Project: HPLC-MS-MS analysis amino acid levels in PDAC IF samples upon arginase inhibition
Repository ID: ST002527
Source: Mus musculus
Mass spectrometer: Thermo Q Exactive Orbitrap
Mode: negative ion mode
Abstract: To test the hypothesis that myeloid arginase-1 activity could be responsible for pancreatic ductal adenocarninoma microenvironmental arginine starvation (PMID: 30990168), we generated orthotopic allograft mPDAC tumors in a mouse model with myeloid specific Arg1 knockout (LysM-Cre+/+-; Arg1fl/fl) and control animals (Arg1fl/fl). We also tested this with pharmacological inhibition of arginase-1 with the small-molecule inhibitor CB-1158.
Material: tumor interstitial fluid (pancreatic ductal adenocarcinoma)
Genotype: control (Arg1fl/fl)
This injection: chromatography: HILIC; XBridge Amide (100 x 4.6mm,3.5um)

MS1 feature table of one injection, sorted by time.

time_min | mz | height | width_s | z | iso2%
7.77 | 87.0454 | 5.0e5 | 9 | - | -
7.77 | 116.9724 | 4.0e5 | 27 | - | -
7.77 | 173.0263 | 3.5e5 | 9 | - | -
7.77 | 211.0823 | 1.6e5 | 13 | - | -
7.77 | 223.0199 | 1.1e5 | 16 | - | -
7.77 | 172.0305 | 1.0e5 | 13 | - | -
7.77 | 152.0482 | 8.3e4 | 10 | - | -
7.77 | 104.0353 | 7.4e4 | 11 | - | -
7.77 | 128.0251 | 7.2e4 | 10 | - | -
7.77 | 124.9881 | 5.7e4 | 20 | - | -
7.77 | 188.0201 | 5.1e4 | 18 | - | -
7.77 | 85.9999 | 4.2e4 | 15 | - | -
7.79 | 176.0929 | 6.0e5 | 10 | 1 | -
7.79 | 280.1037 | 4.7e5 | 10 | - | -
7.79 | 128.0287 | 2.1e5 | 7 | - | -
7.79 | 211.0014 | 1.7e5 | 13 | - | -
7.79 | 159.0106 | 1.4e5 | 6 | - | -
7.79 | 118.0299 | 1.1e5 | 119 | - | -
7.79 | 338.0730 | 9.2e4 | 11 | - | -
7.79 | 238.9937 | 8.9e4 | 18 | - | -
7.79 | 145.0619 | 6.7e4 | 13 | - | -
7.79 | 213.0129 | 6.0e4 | 9 | - | -
7.79 | 84.0459 | 5.6e4 | 9 | - | -
7.79 | 126.0196 | 5.3e4 | 18 | - | -
7.79 | 227.0153 | 5.1e4 | 18 | - | -
7.79 | 171.8742 | 3.4e4 | 17 | - | -
7.82 | 89.1127 | 5.6e5 | 7 | - | -
7.82 | 351.1414 | 2.7e5 | 11 | - | -
7.82 | 185.9939 | 1.7e5 | 10 | - | -
7.82 | 72.9932 | 1.4e5 | 21 | - | -
7.82 | 134.8946 | 1.2e5 | 6 | - | -
7.82 | 201.9679 | 1.1e5 | 10 | - | -
7.82 | 144.0301 | 9.7e4 | 16 | - | -
7.82 | 169.8775 | 8.0e4 | 11 | - | -
7.82 | 308.0626 | 7.0e4 | 10 | - | -
7.82 | 187.9909 | 6.5e4 | 10 | - | -
7.82 | 317.0627 | 5.7e4 | 10 | - | -
7.82 | 159.1027 | 4.8e4 | 36 | - | -
7.82 | 272.0413 | 4.8e4 | 7 | - | -
7.84 | 210.0383 | 3.4e5 | 10 | - | -
7.84 | 129.0324 | 3.1e5 | 10 | - | -
7.84 | 187.0724 | 2.6e5 | 8 | - | -
7.84 | 279.0599 | 2.1e5 | 9 | - | -
7.84 | 164.0121 | 1.8e5 | 9 | - | -
7.84 | 171.0663 | 1.1e5 | 9 | - | -
7.84 | 248.9733 | 9.6e4 | 28 | - | -
7.84 | 295.0339 | 9.5e4 | 6 | - | -
7.84 | 127.7332 | 8.9e4 | 8 | - | -
7.84 | 128.3374 | 8.8e4 | 6 | - | -
7.84 | 299.0060 | 7.9e4 | 20 | - | -
7.84 | 218.0668 | 7.6e4 | 7 | - | -
7.84 | 141.0225 | 7.2e4 | 13 | - | -
7.84 | 286.0243 | 7.1e4 | 9 | - | -
7.84 | 196.0226 | 6.7e4 | 9 | - | -
7.84 | 240.0488 | 6.4e4 | 10 | - | -
7.84 | 133.0458 | 5.8e4 | 8 | - | -
7.84 | 158.9950 | 5.4e4 | 21 | - | -
7.84 | 269.2121 | 5.0e4 | 39 | - | -
7.84 | 280.2363 | 3.1e4 | 13 | - | -
7.86 | 125.0010 | 1.3e5 | 17 | - | -
7.86 | 189.0402 | 1.1e5 | 10 | - | -
7.86 | 202.1082 | 1.1e5 | 8 | - | -
7.86 | 203.0674 | 8.2e4 | 8 | - | -
7.86 | 167.8777 | 8.1e4 | 14 | - | -
7.86 | 262.1295 | 7.8e4 | 8 | - | -
7.86 | 98.9666 | 6.9e4 | 31 | - | -
7.86 | 166.0089 | 5.7e4 | 8 | - | -
7.86 | 157.0869 | 5.7e4 | 7 | - | -
7.86 | 203.9650 | 4.6e4 | 7 | - | -
7.86 | 211.9966 | 4.4e4 | 9 | - | -
7.86 | 145.0869 | 3.8e4 | 20 | - | -
7.86 | 218.1395 | 3.4e4 | 9 | - | -
7.89 | 128.0314 | 6.0e5 | 6 | - | -
7.89 | 158.9890 | 4.1e5 | 23 | - | -
7.89 | 319.0784 | 2.6e5 | 10 | - | -
7.89 | 266.0699 | 2.3e5 | 13 | - | -
7.89 | 288.0706 | 2.2e5 | 8 | - | -
7.89 | 217.1080 | 2.2e5 | 92 | - | -
7.89 | 124.0402 | 1.9e5 | 35 | - | -
7.89 | 272.0967 | 1.5e5 | 8 | - | -
7.89 | 158.1185 | 1.3e5 | 8 | - | -
7.89 | 224.0233 | 1.2e5 | 10 | - | -
7.89 | 130.0146 | 1.2e5 | 23 | - | -
7.89 | 89.0432 | 9.3e4 | 23 | - | -
7.89 | 127.0514 | 8.8e4 | 11 | - | -
7.89 | 127.8846 | 8.7e4 | 4 | - | -
7.89 | 128.0448 | 8.7e4 | 11 | - | -
7.89 | 262.0693 | 7.7e4 | 7 | - | -
7.89 | 264.0268 | 7.7e4 | 6 | - | -
7.89 | 192.0337 | 5.9e4 | 21 | - | -
7.89 | 198.0903 | 5.2e4 | 9 | - | -
7.89 | 185.0819 | 5.1e4 | 8 | - | -
7.89 | 136.9911 | 4.9e4 | 23 | - | -
7.89 | 157.0253 | 4.7e4 | 7 | - | -
7.89 | 220.9959 | 4.5e4 | 17 | - | -
7.89 | 348.0834 | 4.3e4 | 6 | - | -
7.91 | 187.0975 | 5.6e5 | 10 | - | -
7.91 | 189.0905 | 5.4e5 | 10 | - | -
7.91 | 308.0987 | 4.3e5 | 7 | 1 | -
7.91 | 272.0541 | 4.2e5 | 7 | - | -
7.91 | 365.1204 | 3.4e5 | 7 | - | -
7.91 | 198.0747 | 2.3e5 | 9 | - | -
7.91 | 201.0254 | 2.1e5 | 25 | - | -
7.91 | 208.1189 | 2.0e5 | 9 | - | -
7.91 | 214.0486 | 1.8e5 | 10 | - | -
7.91 | 274.0509 | 1.5e5 | 7 | - | -
7.91 | 227.0592 | 1.4e5 | 10 | - | -
7.91 | 218.0063 | 1.2e5 | 28 | - | -
7.91 | 204.0885 | 1.1e5 | 9 | - | -
7.91 | 302.0006 | 1.1e5 | 11 | - | -
7.91 | 278.0437 | 9.8e4 | 9 | - | -
7.91 | 141.0112 | 9.2e4 | 11 | - | -
7.91 | 138.9876 | 7.1e4 | 11 | - | -
7.91 | 116.2029 | 6.6e4 | 9 | - | -
7.91 | 286.0818 | 5.9e4 | 7 | - | -
7.91 | 353.2144 | 5.3e4 | 6 | - | -
7.91 | 353.0641 | 5.2e4 | 6 | - | -
7.91 | 326.1100 | 5.1e4 | 9 | - | -
7.91 | 82.0302 | 4.5e4 | 10 | - | -
7.93 | 73.0296 | 2.4e5 | 24 | - | -
7.93 | 117.0689 | 1.3e5 | 10 | - | -
7.93 | 236.0776 | 8.0e4 | 7 | - | -
7.93 | 220.0624 | 7.2e4 | 10 | - | -
7.96 | 361.0924 | 4.4e5 | 7 | - | -
7.96 | 352.1220 | 1.7e5 | 17 | - | -
7.96 | 297.9727 | 1.7e5 | 6 | - | -
7.96 | 197.0316 | 1.5e5 | 9 | - | -
7.96 | 196.0726 | 1.4e5 | 9 | - | -
7.96 | 181.9661 | 8.8e4 | 9 | - | -
7.96 | 272.9997 | 7.3e4 | 14 | - | -
7.96 | 212.0595 | 7.2e4 | 7 | - | -
7.96 | 156.0014 | 7.0e4 | 27 | - | -
7.96 | 315.0502 | 5.3e4 | 11 | - | -
7.98 | 124.0002 | 4.5e5 | 13 | - | -
7.98 | 124.2951 | 2.3e5 | 13 | - | -
7.98 | 288.9745 | 1.4e5 | 14 | - | -
7.98 | 173.0568 | 1.2e5 | 11 | - | -
7.98 | 120.0788 | 1.2e5 | 9 | - | -
7.98 | 207.9688 | 8.0e4 | 16 | - | -
7.98 | 161.0090 | 6.7e4 | 47 | - | -
7.98 | 236.0209 | 4.7e4 | 11 | - | -
7.98 | 229.0484 | 4.1e4 | 8 | - | -
8.01 | 221.9843 | 5.8e5 | 16 | - | -
8.01 | 281.9965 | 2.3e5 | 16 | - | -
8.01 | 134.0281 | 1.8e5 | 13 | - | -
8.01 | 106.9808 | 1.6e5 | 11 | - | -
8.01 | 134.8946 | 1.3e5 | 6 | - | -
8.01 | 250.0197 | 1.1e5 | 10 | - | -
8.01 | 116.0773 | 9.9e4 | 11 | - | -
8.01 | 191.9948 | 7.5e4 | 14 | - | -
8.01 | 122.0494 | 7.0e4 | 13 | - | -
8.01 | 297.2434 | 6.7e4 | 93 | - | -
8.01 | 94.9906 | 5.3e4 | 44 | - | -
8.01 | 66.0178 | 3.2e4 | 13 | - | -
8.03 | 131.0460 | 3.8e5 | 9 | - | -
8.03 | 499.0508 | 2.4e5 | 8 | - | -
8.03 | 124.6520 | 1.6e5 | 10 | - | -
8.03 | 123.3665 | 1.5e5 | 8 | - | -
8.03 | 193.0717 | 1.2e5 | 14 | - | -
8.03 | 156.0666 | 1.1e5 | 102 | - | -
8.03 | 125.8999 | 1.0e5 | 10 | - | -
8.03 | 116.0384 | 8.8e4 | 16 | - | -
8.03 | 128.0064 | 8.6e4 | 21 | - | -
8.03 | 157.0506 | 8.1e4 | 17 | - | -
8.03 | 166.0291 | 7.9e4 | 13 | - | -
8.03 | 138.0933 | 6.7e4 | 32 | - | -
8.03 | 88.9955 | 5.7e4 | 20 | - | -
8.03 | 63.9618 | 5.2e4 | 8 | - | -
8.03 | 62.2569 | 3.1e4 | 6 | - | -
8.05 | 123.7191 | 2.5e5 | 9 | 3 | -
8.05 | 253.0927 | 2.2e5 | 14 | - | -
8.05 | 181.0289 | 1.6e5 | 8 | - | -
8.05 | 124.6534 | 1.4e5 | 10 | - | -
8.05 | 374.0370 | 1.3e5 | 10 | - | -
8.05 | 81.9530 | 7.7e4 | 10 | - | -
8.05 | 132.0303 | 7.4e4 | 20 | - | -
8.05 | 411.9934 | 4.4e4 | 11 | - | -
8.05 | 208.0061 | 3.5e4 | 9 | - | -
8.08 | 124.1519 | 5.6e5 | 13 | - | -
8.08 | 124.0237 | 4.3e5 | 10 | - | -
8.08 | 334.0814 | 3.6e5 | 13 | - | -
8.08 | 173.0818 | 2.2e5 | 13 | - | -
8.08 | 123.7208 | 2.0e5 | 10 | - | -
8.08 | 174.0408 | 1.6e5 | 9 | - | -
8.08 | 160.9114 | 1.5e5 | 37 | - | -
8.08 | 88.8504 | 1.2e5 | 16 | - | -
8.08 | 259.1296 | 1.1e5 | 10 | - | -
8.08 | 346.9905 | 9.0e4 | 11 | - | -
8.08 | 251.9949 | 6.1e4 | 17 | - | -
8.08 | 158.9389 | 5.4e4 | 10 | - | -
8.08 | 299.0985 | 4.1e4 | 10 | - | -
8.10 | 306.0863 | 4.2e5 | 11 | - | -
8.10 | 119.9763 | 2.4e5 | 11 | - | -
8.10 | 297.0463 | 2.4e5 | 9 | - | -
8.10 | 163.0249 | 1.7e5 | 26 | - | -
8.10 | 280.0673 | 9.1e4 | 11 | - | -
8.10 | 90.0307 | 8.3e4 | 17 | - | -
8.10 | 173.0456 | 6.1e4 | 13 | - | -
8.10 | 223.9824 | 4.1e4 | 14 | - | -
8.13 | 316.0344 | 6.0e5 | 10 | 1 | -
8.13 | 311.0620 | 3.7e5 | 9 | - | -
8.13 | 298.0236 | 3.2e5 | 10 | - | -
8.13 | 325.0948 | 1.3e5 | 7 | - | -
8.13 | 158.9117 | 1.3e5 | 43 | - | -
8.13 | 317.1091 | 1.1e5 | 9 | - | -
8.13 | 323.0794 | 9.3e4 | 10 | - | -
8.13 | 345.1040 | 7.7e4 | 13 | - | -
8.13 | 279.0357 | 7.4e4 | 11 | - | -
8.13 | 370.0582 | 6.7e4 | 7 | - | -
8.13 | 326.0731 | 6.0e4 | 6 | - | -
8.13 | 157.0870 | 4.5e4 | 33 | - | -
8.13 | 280.2363 | 4.1e4 | 9 | - | -
8.13 | 174.7813 | 3.4e4 | 9 | - | -
8.15 | 226.0123 | 4.7e5 | 9 | - | -
8.15 | 281.0512 | 3.6e5 | 10 | - | -
8.15 | 128.0716 | 3.5e5 | 16 | - | -
8.15 | 174.0170 | 2.7e5 | 14 | - | -
8.15 | 309.0463 | 2.7e5 | 7 | - | -
8.15 | 159.0299 | 2.3e5 | 9 | - | -
8.15 | 263.0407 | 2.0e5 | 10 | - | -
8.15 | 114.9363 | 2.0e5 | 16 | - | -
8.15 | 228.0091 | 1.8e5 | 9 | - | -
8.15 | 367.0521 | 1.6e5 | 9 | - | -
8.15 | 125.9001 | 1.6e5 | 10 | - | -
8.15 | 271.1033 | 1.4e5 | 10 | - | -
8.15 | 211.0013 | 1.2e5 | 10 | - | -
8.15 | 236.0046 | 1.0e5 | 11 | - | -
8.15 | 351.0572 | 9.0e4 | 7 | - | -
8.15 | 115.0529 | 6.4e4 | 11 | - | -
8.15 | 202.0727 | 6.0e4 | 13 | - | -
8.15 | 320.0627 | 5.3e4 | 9 | - | -
8.15 | 251.0405 | 4.3e4 | 9 | - | -
8.15 | 244.0672 | 4.0e4 | 9 | - | -
8.15 | 322.0833 | 3.6e4 | 10 | - | -
8.17 | 111.0087 | 6.3e5 | 19 | 1 | -
8.17 | 233.0301 | 5.0e5 | 11 | 1 | -
8.17 | 254.0153 | 2.8e5 | 9 | - | -
8.17 | 119.0666 | 2.5e5 | 11 | - | -
8.17 | 383.0470 | 1.3e5 | 10 | - | -
8.17 | 212.0329 | 1.0e5 | 9 | - | -
8.17 | 323.0621 | 9.9e4 | 7 | - | -
8.17 | 119.0727 | 7.1e4 | 9 | - | -
8.17 | 171.1027 | 6.7e4 | 106 | - | -
8.17 | 203.0825 | 4.9e4 | 33 | - | -
8.20 | 321.0465 | 6.5e5 | 9 | 1 | -
8.20 | 315.0933 | 5.8e5 | 10 | 1 | -
8.20 | 292.0355 | 2.2e5 | 9 | - | -
8.20 | 209.0666 | 2.0e5 | 16 | - | -
8.20 | 353.0728 | 1.5e5 | 7 | - | -
8.20 | 159.0662 | 1.4e5 | 21 | - | -
8.20 | 353.0964 | 1.4e5 | 9 | - | -
8.20 | 196.0590 | 1.2e5 | 9 | - | -
8.20 | 364.0919 | 1.0e5 | 16 | - | -
8.20 | 241.0928 | 1.0e5 | 13 | - | -
8.20 | 179.0459 | 1.0e5 | 14 | - | -
8.20 | 303.0360 | 1.0e5 | 9 | - | -
8.20 | 116.9346 | 8.2e4 | 24 | - | -
8.20 | 305.0515 | 8.0e4 | 6 | - | -
8.20 | 224.0234 | 7.3e4 | 13 | - | -
8.20 | 135.0726 | 6.4e4 | 10 | - | -
8.20 | 219.0145 | 5.4e4 | 7 | - | -
8.20 | 126.0560 | 5.1e4 | 24 | - | -
8.20 | 128.0530 | 3.6e4 | 14 | - | -
8.22 | 87.0453 | 8.9e4 | 20 | - | -
8.22 | 359.0481 | 4.3e4 | 11 | - | -
8.24 | 294.1193 | 2.8e5 | 8 | - | -
8.24 | 129.0142 | 2.3e5 | 10 | - | -
8.24 | 369.1212 | 1.6e5 | 13 | - | -
8.24 | 135.0451 | 1.4e5 | 109 | - | -
8.24 | 300.1331 | 1.3e5 | 10 | - | -
8.24 | 128.9797 | 1.1e5 | 10 | - | -
8.24 | 166.0438 | 9.6e4 | 17 | - | -
8.24 | 311.0983 | 8.4e4 | 8 | - | -
8.24 | 156.9977 | 8.1e4 | 23 | - | -
8.24 | 285.0826 | 7.1e4 | 21 | - | -
8.24 | 138.0196 | 4.9e4 | 27 | - | -
8.24 | 130.9986 | 4.6e4 | 10 | - | -
8.24 | 179.0829 | 4.5e4 | 11 | - | -
8.24 | 222.1111 | 4.4e4 | 7 | - | -
8.24 | 166.9621 | 3.9e4 | 6 | - | -
8.27 | 335.0495 | 3.4e5 | 10 | - | -
8.27 | 168.0186 | 2.5e5 | 9 | - | -
8.27 | 215.0242 | 1.8e5 | 10 | - | -
8.27 | 98.0069 | 1.8e5 | 11 | - | -
8.27 | 83.0142 | 1.7e5 | 19 | - | -
8.27 | 264.0577 | 1.2e5 | 11 | - | -
8.27 | 341.1092 | 1.0e5 | 8 | - | -
8.27 | 215.0188 | 8.0e4 | 11 | - | -
8.27 | 116.9286 | 7.0e4 | 38 | - | -
8.27 | 326.0585 | 6.5e4 | 8 | - | -
8.27 | 217.0117 | 3.9e4 | 14 | - | -
8.27 | 86.0252 | 3.5e4 | 37 | - | -
8.29 | 309.0827 | 4.9e5 | 10 | 1 | -
8.29 | 102.0559 | 4.6e5 | 14 | - | -
8.29 | 347.0846 | 3.5e5 | 9 | 1 | -
8.29 | 209.0303 | 3.5e5 | 16 | - | -
8.29 | 408.1451 | 2.4e5 | 10 | - | -
8.29 | 132.9464 | 2.0e5 | 26 | - | -
8.29 | 169.0078 | 1.8e5 | 10 | - | -
8.29 | 321.0805 | 1.6e5 | 13 | - | -
8.29 | 99.0450 | 1.5e5 | 13 | - | -
8.29 | 300.0759 | 6.7e4 | 9 | - | -
8.29 | 296.1350 | 5.5e4 | 11 | - | -
8.29 | 427.1273 | 5.1e4 | 10 | - | -
8.29 | 266.0546 | 4.9e4 | 9 | - | -
8.29 | 310.1509 | 4.9e4 | 9 | - | -
8.29 | 157.0619 | 4.8e4 | 23 | - | -
8.29 | 153.0543 | 4.0e4 | 20 | - | -
8.29 | 431.1044 | 3.6e4 | 9 | - | -
8.29 | 156.0535 | 3.4e4 | 13 | - | -
8.31 | 242.0517 | 5.9e5 | 13 | 1 | -
8.31 | 275.0537 | 4.5e5 | 13 | 1 | 50
8.31 | 89.0475 | 4.2e5 | 20 | - | -
8.31 | 337.0544 | 2.9e5 | 16 | - | -
8.31 | 359.1197 | 2.6e5 | 10 | - | -
8.31 | 371.0835 | 2.2e5 | 13 | 1 | -
8.31 | 95.0138 | 2.0e5 | 11 | - | -
8.31 | 218.0669 | 1.8e5 | 9 | - | -
8.31 | 182.0322 | 1.7e5 | 10 | - | -
8.31 | 207.0509 | 1.7e5 | 24 | - | -
8.31 | 315.0415 | 1.4e5 | 17 | - | -
8.31 | 222.0616 | 1.1e5 | 10 | - | -
8.31 | 107.0349 | 1.0e5 | 10 | - | -
8.31 | 205.0527 | 1.0e5 | 11 | - | -
8.31 | 187.1092 | 9.5e4 | 7 | - | -
8.31 | 178.8038 | 8.8e4 | 6 | - | -
8.31 | 140.9862 | 6.9e4 | 44 | - | -
8.31 | 214.7007 | 6.6e4 | 6 | - | -
8.31 | 97.0292 | 6.4e4 | 11 | - | -
8.31 | 264.9975 | 5.3e4 | 9 | - | -
8.31 | 277.0329 | 5.2e4 | 11 | - | -
8.31 | 255.0721 | 5.0e4 | 14 | - | -
8.31 | 156.0050 | 4.8e4 | 27 | - | -
8.31 | 223.9968 | 4.8e4 | 17 | - | -
8.31 | 254.9679 | 4.5e4 | 13 | - | -
8.31 | 283.1034 | 3.9e4 | 13 | - | -
8.31 | 267.0722 | 3.7e4 | 10 | - | -
8.34 | 366.1093 | 3.0e5 | 10 | - | -
8.34 | 120.0124 | 1.9e5 | 13 | - | -
8.34 | 238.0932 | 1.3e5 | 17 | - | -
8.34 | 283.0297 | 9.9e4 | 13 | - | -
8.34 | 179.3074 | 7.2e4 | 11 | - | -
8.34 | 178.0757 | 6.6e4 | 7 | - | -
8.34 | 215.3634 | 5.5e4 | 10 | - | -
8.34 | 286.0602 | 4.8e4 | 10 | - | -
8.34 | 234.0252 | 4.4e4 | 6 | - | -
8.34 | 140.0354 | 3.9e4 | 29 | - | -
8.36 | 89.0342 | 2.2e5 | 27 | - | -
8.36 | 195.0397 | 1.6e5 | 14 | - | -
8.36 | 88.9374 | 1.6e5 | 17 | - | -
8.36 | 178.9912 | 8.7e4 | 14 | - | -
8.36 | 203.0558 | 4.3e4 | 9 | - | -
8.36 | 143.0545 | 4.0e4 | 18 | - | -
8.39 | 308.0987 | 5.8e5 | 10 | 1 | -
8.39 | 117.0326 | 1.1e5 | 6 | - | -
8.39 | 363.0794 | 5.7e4 | 6 | - | -
8.39 | 140.9719 | 3.5e4 | 13 | - | -
8.39 | 180.0417 | 3.2e4 | 22 | - | -
8.41 | 375.1148 | 3.9e5 | 9 | 1 | -
8.41 | 117.0138 | 3.2e5 | 14 | - | -
8.41 | 288.0756 | 1.7e5 | 14 | - | -
8.41 | 117.0261 | 1.7e5 | 13 | - | -
8.41 | 117.0051 | 1.7e5 | 7 | - | -
8.41 | 214.9966 | 1.2e5 | 8 | - | -
8.41 | 156.0014 | 1.0e5 | 30 | - | -
8.41 | 383.1003 | 8.1e4 | 7 | - | -
8.41 | 134.9435 | 7.4e4 | 17 | - | -
8.41 | 108.9018 | 5.8e4 | 22 | - | -
8.41 | 236.9781 | 5.3e4 | 7 | - | -
8.41 | 127.0401 | 4.0e4 | 31 | - | -
8.41 | 116.0255 | 3.1e4 | 20 | - | -
8.41 | 128.0403 | 3.0e4 | 17 | - | -
8.41 | 231.0622 | 2.9e4 | 7 | - | -
8.41 | 94.0297 | 2.6e4 | 11 | - | -
8.44 | 199.0223 | 1.8e5 | 8 | - | -
8.44 | 92.9280 | 1.1e5 | 29 | - | -
8.44 | 156.9978 | 8.1e4 | 21 | - | -
8.44 | 429.1265 | 6.6e4 | 10 | - | -
8.44 | 94.9250 | 6.3e4 | 20 | - | -
8.44 | 159.0775 | 5.4e4 | 13 | - | -
8.44 | 174.9780 | 5.3e4 | 10 | - | -
8.44 | 357.1041 | 4.3e4 | 11 | - | -
8.44 | 159.1026 | 3.9e4 | 26 | - | -
8.46 | 116.7553 | 1.1e5 | 8 | - | -
8.46 | 117.2835 | 1.1e5 | 13 | - | -
8.46 | 195.3366 | 8.7e4 | 16 | - | -
8.46 | 387.0781 | 7.2e4 | 11 | - | -
8.46 | 435.1357 | 6.7e4 | 7 | - | -
8.46 | 134.8946 | 6.6e4 | 14 | - | -
8.46 | 194.7638 | 6.0e4 | 17 | - | -
8.46 | 117.6106 | 5.6e4 | 10 | - | -
8.46 | 116.4320 | 4.6e4 | 10 | - | -
8.46 | 110.8990 | 4.4e4 | 11 | - | -
8.46 | 195.0814 | 4.2e4 | 14 | - | -
8.46 | 306.0831 | 3.1e4 | 8 | - | -
8.48 | 195.1234 | 8.0e4 | 13 | - | -
8.48 | 149.9945 | 5.5e4 | 37 | - | -
8.48 | 190.0157 | 5.4e4 | 9 | - | -
8.48 | 156.0300 | 3.8e4 | 7 | - | -
8.48 | 261.0728 | 2.9e4 | 6 | - | -
